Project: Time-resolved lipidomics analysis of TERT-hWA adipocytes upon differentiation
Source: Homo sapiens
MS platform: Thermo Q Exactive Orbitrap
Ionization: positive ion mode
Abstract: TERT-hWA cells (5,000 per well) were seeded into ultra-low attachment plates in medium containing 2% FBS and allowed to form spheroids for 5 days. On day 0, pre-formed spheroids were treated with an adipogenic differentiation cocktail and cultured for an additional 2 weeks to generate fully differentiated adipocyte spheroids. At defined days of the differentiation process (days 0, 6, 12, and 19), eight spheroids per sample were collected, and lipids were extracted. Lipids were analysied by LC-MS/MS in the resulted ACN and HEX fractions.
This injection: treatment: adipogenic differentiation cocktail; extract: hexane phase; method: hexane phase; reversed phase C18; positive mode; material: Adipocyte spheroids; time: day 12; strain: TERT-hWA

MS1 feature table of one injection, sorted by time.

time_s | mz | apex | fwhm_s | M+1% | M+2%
237 | 411.1725 | 5.8e4 | 65 | - | -
237 | 350.8221 | 4.6e4 | 191 | - | -
237 | 281.2477 | 4.5e4 | 250 | - | -
237 | 498.8281 | 4.4e4 | 188 | - | -
237 | 377.3266 | 4.3e4 | 166 | - | -
237 | 261.2217 | 4.2e4 | 161 | - | -
237 | 398.3997 | 3.9e4 | 107 | - | -
237 | 373.1396 | 3.9e4 | 223 | - | -
237 | 325.3104 | 3.7e4 | 54 | - | -
237 | 388.2547 | 3.4e4 | 134 | - | -
237 | 470.2465 | 3.2e4 | 70 | - | -
237 | 280.1751 | 3.2e4 | 218 | - | -
237 | 320.2796 | 3.0e4 | 27 | - | -
237 | 683.3671 | 3.0e4 | 43 | - | -
237 | 274.1650 | 2.8e4 | 97 | - | -
237 | 629.3703 | 2.6e4 | 185 | - | -
240 | 351.3304 | 8.0e4 | 110 | - | -
240 | 372.8823 | 6.7e4 | 204 | - | -
240 | 468.3485 | 5.8e4 | 13 | - | -
240 | 375.0668 | 3.8e4 | 182 | - | -
243 | 584.4740 | 1.6e5 | 30 | 40 | -
243 | 378.3582 | 1.5e5 | 156 | - | -
243 | 357.2429 | 1.2e5 | 11 | - | -
243 | 336.8518 | 2.6e4 | 24 | - | -
245 | 371.2196 | 1.9e5 | 11 | - | -
245 | 369.3845 | 3.7e4 | 16 | - | -
245 | 406.7847 | 3.4e4 | 247 | - | -
245 | 329.3613 | 2.2e4 | 19 | - | -
245 | 324.2018 | 2.2e4 | 22 | - | -
245 | 257.2671 | 2.0e4 | 40 | - | -
248 | 540.4477 | 2.3e5 | 40 | 30 | -
248 | 582.2081 | 1.7e5 | 24 | - | -
248 | 370.3686 | 5.1e4 | 102 | - | -
248 | 430.3896 | 4.3e4 | 99 | - | -
248 | 450.3799 | 2.9e4 | 48 | - | -
248 | 645.4665 | 2.8e4 | 16 | - | -
248 | 454.3304 | 2.7e4 | 19 | - | -
248 | 316.9392 | 2.6e4 | 24 | - | -
248 | 566.8150 | 2.2e4 | 30 | - | -
251 | 389.2091 | 4.0e5 | 13 | 28 | -
